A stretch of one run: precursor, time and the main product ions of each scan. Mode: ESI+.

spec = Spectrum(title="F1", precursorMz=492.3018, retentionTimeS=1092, masses=np.array([67.0549,89.0604,133.0866,153.1284,305.2492,492.2995]), heights=np.array([0.01,0.01,0.01,0.01,0.02,1.00]))

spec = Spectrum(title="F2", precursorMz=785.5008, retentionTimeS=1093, masses=np.array([507.2787,785.5044]), heights=np.array([0.01,1.00]))

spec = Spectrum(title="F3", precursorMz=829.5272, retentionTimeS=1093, masses=np.array([623.3246,829.5305]), heights=np.array([0.01,1.00]))

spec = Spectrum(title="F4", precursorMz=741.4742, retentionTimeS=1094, masses=np.array([741.4785]), heights=np.array([1.00]))

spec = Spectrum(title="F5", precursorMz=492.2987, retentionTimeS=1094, masses=np.array([81.0700,89.0602,95.0861,133.0863,153.1282,305.2493,489.8225,490.3146,492.3000]), heights=np.array([0.01,0.01,0.01,0.01,0.01,0.02,0.01,0.01,1.00]))

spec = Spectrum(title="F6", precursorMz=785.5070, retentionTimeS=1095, masses=np.array([785.5042]), heights=np.array([1.00]))

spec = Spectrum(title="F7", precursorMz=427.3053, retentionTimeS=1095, masses=np.array([79.0541,81.0696,89.0603,91.0543,95.0864,153.1281,411.3623,427.3050]), heights=np.array([0.02,0.03,0.02,0.02,0.03,0.03,0.02,1.00]))

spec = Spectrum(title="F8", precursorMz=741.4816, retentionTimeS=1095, masses=np.array([741.4771]), heights=np.array([1.00]))

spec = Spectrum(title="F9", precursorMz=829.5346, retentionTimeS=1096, masses=np.array([551.3054,829.5291]), heights=np.array([0.01,1.00]))

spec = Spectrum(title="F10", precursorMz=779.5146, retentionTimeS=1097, masses=np.array([305.2492,551.3044,779.5139]), heights=np.array([0.02,0.01,1.00]))

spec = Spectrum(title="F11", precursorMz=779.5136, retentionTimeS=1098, masses=np.array([305.2495,551.3039,779.5138]), heights=np.array([0.01,0.01,1.00]))

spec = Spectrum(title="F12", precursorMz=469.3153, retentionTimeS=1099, masses=np.array([89.0605,133.0865,255.2333,467.2924,467.7940,469.3160]), heights=np.array([0.02,0.02,0.05,0.57,0.41,1.00]))

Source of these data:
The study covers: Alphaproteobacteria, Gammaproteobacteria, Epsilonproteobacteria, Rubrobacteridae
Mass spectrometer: maXis
Preparation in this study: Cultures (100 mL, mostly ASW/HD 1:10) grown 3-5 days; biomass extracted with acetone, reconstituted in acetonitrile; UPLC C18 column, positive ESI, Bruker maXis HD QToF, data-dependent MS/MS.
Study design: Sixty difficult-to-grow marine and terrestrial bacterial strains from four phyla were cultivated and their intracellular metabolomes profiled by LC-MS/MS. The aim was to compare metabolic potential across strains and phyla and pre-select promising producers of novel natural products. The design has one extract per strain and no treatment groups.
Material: bacterial cells
Method: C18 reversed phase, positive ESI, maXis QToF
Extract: acetone extract of biomass
Title: A metabolomics toolbox to assess and compare the metabolic potential of unexplored recalcitrant bacteria
Keywords: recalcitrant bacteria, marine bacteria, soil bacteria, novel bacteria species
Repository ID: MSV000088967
